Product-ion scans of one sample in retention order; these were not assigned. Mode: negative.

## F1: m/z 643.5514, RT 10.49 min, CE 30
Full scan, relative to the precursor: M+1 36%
{140.6038, 80%}|{216.6003, 69%}|{359.1532, 100%}

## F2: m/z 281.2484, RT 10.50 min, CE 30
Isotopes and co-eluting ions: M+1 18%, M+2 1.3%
{237.1862, 1%}|{281.2487, 100%}

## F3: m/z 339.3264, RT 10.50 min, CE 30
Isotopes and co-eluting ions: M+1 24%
{339.3275, 100%}

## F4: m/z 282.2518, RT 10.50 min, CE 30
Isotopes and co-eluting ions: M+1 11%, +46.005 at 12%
{53.9415, 7%}|{68.5362, 9%}|{93.3331, 7%}|{99.0452, 10%}|{282.2515, 100%}

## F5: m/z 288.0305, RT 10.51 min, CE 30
{59.0138, 100%}|{185.9630, 4%}|{203.9728, 10%}|{227.9728, 15%}|{228.9807, 5%}

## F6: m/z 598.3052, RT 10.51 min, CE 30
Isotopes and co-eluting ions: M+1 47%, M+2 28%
{80.0349, 88%}|{128.0408, 97%}|{254.0407, 100%}|{482.7371, 87%}

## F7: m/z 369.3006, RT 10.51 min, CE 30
{52.9214, 31%}|{59.0142, 48%}|{128.8621, 28%}|{129.9312, 29%}|{133.9668, 38%}|{158.0978, 29%}|{207.1477, 31%}|{369.3041, 100%}

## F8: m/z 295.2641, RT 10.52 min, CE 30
{295.2291, 23%}|{295.2653, 100%}

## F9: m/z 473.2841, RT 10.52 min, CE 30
{59.0139, 32%}|{90.9792, 9%}|{131.8521, 8%}|{134.0570, 7%}|{215.8605, 7%}|{426.2073, 8%}|{473.2818, 100%}

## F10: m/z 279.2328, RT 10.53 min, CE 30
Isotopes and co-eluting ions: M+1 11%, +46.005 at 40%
{59.0135, 9%}|{63.9959, 9%}|{129.1703, 9%}|{279.2325, 100%}

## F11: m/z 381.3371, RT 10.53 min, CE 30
{64.4617, 13%}|{86.6911, 12%}|{107.9856, 14%}|{108.4730, 14%}|{230.7261, 14%}|{381.3400, 100%}

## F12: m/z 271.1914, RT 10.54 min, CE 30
{59.0138, 36%}|{87.0089, 43%}|{158.9683, 24%}|{183.1044, 37%}|{188.2030, 31%}|{227.1318, 30%}|{271.1934, 100%}

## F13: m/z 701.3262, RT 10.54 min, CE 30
{239.2020, 59%}|{241.2184, 25%}|{251.2014, 100%}|{252.2060, 31%}|{269.2490, 40%}|{279.2334, 34%}|{280.2388, 15%}|{281.2487, 18%}

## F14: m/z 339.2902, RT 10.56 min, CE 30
{339.2180, 1%}|{339.3268, 100%}|{339.4126, 1%}

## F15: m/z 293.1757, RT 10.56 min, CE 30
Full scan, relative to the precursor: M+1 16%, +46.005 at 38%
{113.9466, 47%}|{129.8357, 48%}|{158.8620, 45%}|{193.1605, 100%}|{249.1858, 93%}|{293.1785, 90%}

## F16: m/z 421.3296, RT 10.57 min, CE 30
{50.1064, 12%}|{54.5743, 11%}|{59.0139, 33%}|{59.2816, 11%}|{63.3874, 13%}|{87.5545, 12%}|{146.6731, 13%}|{282.4450, 11%}|{339.3267, 100%}|{421.3341, 27%}

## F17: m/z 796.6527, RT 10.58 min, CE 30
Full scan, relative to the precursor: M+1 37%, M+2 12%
{168.0431, 24%}|{722.6171, 100%}|{723.6219, 11%}

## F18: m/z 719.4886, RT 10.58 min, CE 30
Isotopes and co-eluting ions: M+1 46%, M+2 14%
{76.5906, 100%}|{99.7753, 100%}|{187.8414, 87%}|{386.0618, 86%}|{618.6428, 88%}

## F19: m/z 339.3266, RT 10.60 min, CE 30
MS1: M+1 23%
{339.2187, 1%}|{339.3269, 100%}|{339.4124, 1%}

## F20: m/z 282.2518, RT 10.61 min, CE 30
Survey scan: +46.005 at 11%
{59.6949, 9%}|{72.5800, 8%}|{117.7341, 7%}|{143.3731, 8%}|{143.9949, 7%}|{144.8911, 8%}|{282.2516, 100%}

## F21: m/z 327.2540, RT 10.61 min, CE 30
{59.0139, 40%}|{68.9283, 23%}|{135.8717, 20%}|{327.2569, 100%}

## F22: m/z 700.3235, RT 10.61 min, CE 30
{140.0128, 6%}|{196.0383, 6%}|{239.2017, 21%}|{241.2184, 10%}|{251.2014, 100%}|{253.2171, 4%}|{258.1652, 4%}|{267.2335, 11%}|{269.2481, 40%}|{279.2337, 16%}|{281.2495, 18%}|{285.2878, 4%}|{293.2466, 4%}|{480.7682, 4%}

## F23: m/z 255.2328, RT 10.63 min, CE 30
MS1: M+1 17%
{87.0086, 1%}|{255.2324, 100%}

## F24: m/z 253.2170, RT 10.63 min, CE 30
{209.1543, 76%}|{253.2167, 100%}

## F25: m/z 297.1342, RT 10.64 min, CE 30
{297.1741, 6%}|{297.2045, 5%}|{297.2431, 100%}|{297.2791, 10%}

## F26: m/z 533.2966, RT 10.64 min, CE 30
{59.0139, 100%}|{98.1124, 78%}|{99.0453, 86%}|{143.9067, 77%}|{222.0441, 76%}

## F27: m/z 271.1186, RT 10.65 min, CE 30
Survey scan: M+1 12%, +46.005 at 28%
{54.9581, 21%}|{59.0139, 42%}|{80.9729, 23%}|{213.1496, 29%}|{271.1165, 100%}

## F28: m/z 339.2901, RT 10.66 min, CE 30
{339.3275, 100%}

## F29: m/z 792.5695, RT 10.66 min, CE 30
{168.0431, 10%}|{242.2216, 6%}|{267.2332, 11%}|{268.2369, 10%}|{279.2329, 51%}|{280.2370, 37%}|{281.2497, 11%}|{282.2525, 9%}|{303.2333, 14%}|{304.2381, 9%}|{305.2488, 100%}|{305.2893, 9%}|{306.2527, 73%}|{719.5386, 7%}

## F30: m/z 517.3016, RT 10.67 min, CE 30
{59.0138, 100%}|{73.0295, 37%}|{108.1235, 39%}|{204.9818, 34%}|{275.0497, 33%}

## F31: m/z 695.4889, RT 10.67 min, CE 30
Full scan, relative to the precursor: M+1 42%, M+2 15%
{115.1330, 87%}|{128.9197, 85%}|{212.6792, 87%}|{277.3263, 100%}

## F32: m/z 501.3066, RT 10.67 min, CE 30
{59.0140, 100%}|{66.4420, 34%}|{70.8134, 29%}|{77.4951, 26%}|{163.6854, 33%}|{176.4596, 27%}|{209.7350, 27%}|{232.7015, 38%}|{246.8541, 31%}

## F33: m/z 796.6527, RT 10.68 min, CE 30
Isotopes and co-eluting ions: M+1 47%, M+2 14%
{168.0430, 22%}|{722.6169, 100%}|{723.6199, 13%}

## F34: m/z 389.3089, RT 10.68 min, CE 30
{59.0138, 100%}|{87.0087, 7%}|{101.0495, 5%}|{196.1818, 5%}

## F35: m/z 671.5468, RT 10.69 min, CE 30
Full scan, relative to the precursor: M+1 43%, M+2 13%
{112.9873, 93%}|{170.0582, 100%}|{192.0302, 92%}|{324.3214, 82%}

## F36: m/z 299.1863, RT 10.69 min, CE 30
{59.0138, 62%}|{87.0092, 42%}|{99.0452, 32%}|{161.0235, 31%}|{229.1366, 27%}|{299.1895, 100%}

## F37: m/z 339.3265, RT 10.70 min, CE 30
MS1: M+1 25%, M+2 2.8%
{59.0138, 1%}|{87.0089, 1%}|{339.3291, 100%}

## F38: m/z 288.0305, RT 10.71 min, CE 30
{59.0138, 100%}|{78.9102, 2%}|{111.0065, 2%}|{185.9635, 7%}|{203.9730, 10%}|{227.9733, 15%}|{228.9800, 5%}

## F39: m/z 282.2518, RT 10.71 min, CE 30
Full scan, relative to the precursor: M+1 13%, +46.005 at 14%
{62.9295, 6%}|{65.0721, 7%}|{68.0513, 6%}|{84.9154, 6%}|{133.0852, 7%}|{282.2519, 100%}

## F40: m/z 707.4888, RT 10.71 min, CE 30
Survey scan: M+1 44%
{100.2059, 100%}|{168.8138, 86%}|{177.4608, 81%}|{190.3644, 97%}|{578.8367, 92%}

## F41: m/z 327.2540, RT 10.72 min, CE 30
{59.0138, 38%}|{97.9997, 20%}|{98.1183, 17%}|{205.8869, 18%}|{211.1076, 21%}|{266.7018, 21%}|{313.6998, 20%}|{327.2564, 100%}

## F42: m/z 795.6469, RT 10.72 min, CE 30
{168.0430, 26%}|{255.2331, 4%}|{256.2360, 2%}|{277.2164, 9%}|{278.2221, 8%}|{721.6122, 20%}|{722.6165, 100%}|{722.7800, 4%}

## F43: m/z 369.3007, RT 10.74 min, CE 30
{59.0138, 100%}|{192.9460, 49%}|{340.2943, 43%}

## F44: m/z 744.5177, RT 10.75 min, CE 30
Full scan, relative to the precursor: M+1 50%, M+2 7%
{115.9443, 4%}|{180.8798, 4%}|{241.2178, 12%}|{254.2206, 9%}|{255.2323, 27%}|{267.2332, 60%}|{268.2377, 13%}|{269.2494, 21%}|{279.9380, 5%}|{281.2487, 100%}|{282.2524, 30%}|{295.2660, 11%}|{480.2716, 4%}|{744.5129, 48%}

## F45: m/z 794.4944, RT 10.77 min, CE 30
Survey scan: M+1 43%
{255.2337, 31%}|{277.2175, 100%}|{281.2490, 20%}|{282.2531, 29%}|{303.2331, 53%}|{304.1983, 9%}|{304.2361, 41%}|{305.2448, 12%}|{386.1967, 8%}|{712.5034, 13%}

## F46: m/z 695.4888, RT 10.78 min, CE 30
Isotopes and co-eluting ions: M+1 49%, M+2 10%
{78.3302, 93%}|{509.2333, 100%}

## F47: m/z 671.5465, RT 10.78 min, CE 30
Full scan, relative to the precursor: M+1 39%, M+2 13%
{89.0398, 93%}|{97.1026, 100%}|{305.0336, 82%}|{344.1766, 82%}

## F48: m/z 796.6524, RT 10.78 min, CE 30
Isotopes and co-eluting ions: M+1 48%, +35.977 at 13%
{168.0427, 21%}|{277.2184, 4%}|{522.0462, 3%}|{722.6171, 100%}|{722.7773, 5%}|{723.6186, 12%}|{769.1530, 4%}

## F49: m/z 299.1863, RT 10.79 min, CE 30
{59.0139, 79%}|{87.0089, 39%}|{98.1375, 37%}|{190.7932, 30%}|{281.1746, 29%}|{299.1882, 100%}

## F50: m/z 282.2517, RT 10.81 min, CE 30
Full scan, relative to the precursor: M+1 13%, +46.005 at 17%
{69.7392, 6%}|{82.5627, 5%}|{83.0509, 6%}|{102.5139, 6%}|{111.0531, 6%}|{282.2520, 100%}

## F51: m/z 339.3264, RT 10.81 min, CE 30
{62.4810, 88%}|{85.7359, 92%}|{148.1038, 100%}|{194.3446, 88%}

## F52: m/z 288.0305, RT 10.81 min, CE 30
{59.0138, 100%}|{123.9316, 2%}|{185.9635, 4%}|{203.9725, 11%}|{227.9728, 15%}|{228.9803, 3%}

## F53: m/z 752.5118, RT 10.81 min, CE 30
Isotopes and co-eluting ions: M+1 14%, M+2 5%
{140.0125, 13%}|{257.2287, 18%}|{258.2319, 22%}|{259.2342, 8%}|{269.2480, 64%}|{270.2520, 69%}|{271.2567, 31%}|{277.2175, 14%}|{301.2177, 71%}|{302.2208, 100%}|{303.2238, 39%}|{467.2968, 10%}|{468.3016, 7%}|{752.5107, 25%}

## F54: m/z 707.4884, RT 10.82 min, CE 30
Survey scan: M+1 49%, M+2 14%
{88.0987, 89%}|{174.3129, 100%}

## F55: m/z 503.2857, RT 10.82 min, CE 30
{59.0139, 100%}|{97.0660, 28%}|{119.0630, 23%}|{424.9217, 23%}

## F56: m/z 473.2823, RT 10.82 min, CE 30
{59.0136, 28%}|{64.7434, 6%}|{87.0089, 10%}|{89.5330, 6%}|{179.7163, 6%}|{473.2825, 100%}

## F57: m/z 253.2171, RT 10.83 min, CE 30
{50.8351, 13%}|{73.9110, 13%}|{83.6110, 12%}|{102.3433, 12%}|{209.1549, 100%}|{253.2156, 98%}

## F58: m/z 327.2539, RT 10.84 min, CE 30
{59.0139, 65%}|{285.7741, 23%}|{309.2427, 24%}|{327.2563, 100%}

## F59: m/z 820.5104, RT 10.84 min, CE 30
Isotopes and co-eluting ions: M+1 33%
{140.9876, 13%}|{254.2203, 23%}|{269.2492, 22%}|{277.2168, 100%}|{278.0475, 11%}|{281.2495, 49%}|{301.2185, 33%}|{303.2346, 15%}|{304.2373, 18%}|{305.2494, 44%}|{306.2514, 37%}|{307.2578, 26%}|{738.5035, 28%}|{756.4877, 12%}

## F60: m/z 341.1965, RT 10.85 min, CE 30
{59.0139, 100%}|{165.0486, 51%}

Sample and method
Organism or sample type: Caenorhabditis elegans
MS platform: Thermo Orbitrap ID-X Tribrid
This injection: method: negative mode lipidomics, C18; material: whole worms (day 1 adults); time: day 1 adult; genotype: wild type; medium: NGM plates with OP50, 51 mM NaCl; chromatography: Reversed phase; Thermo Accucore Vanquish C18+ UHPLC (100 x 2.1mm, 1.5um)
Project: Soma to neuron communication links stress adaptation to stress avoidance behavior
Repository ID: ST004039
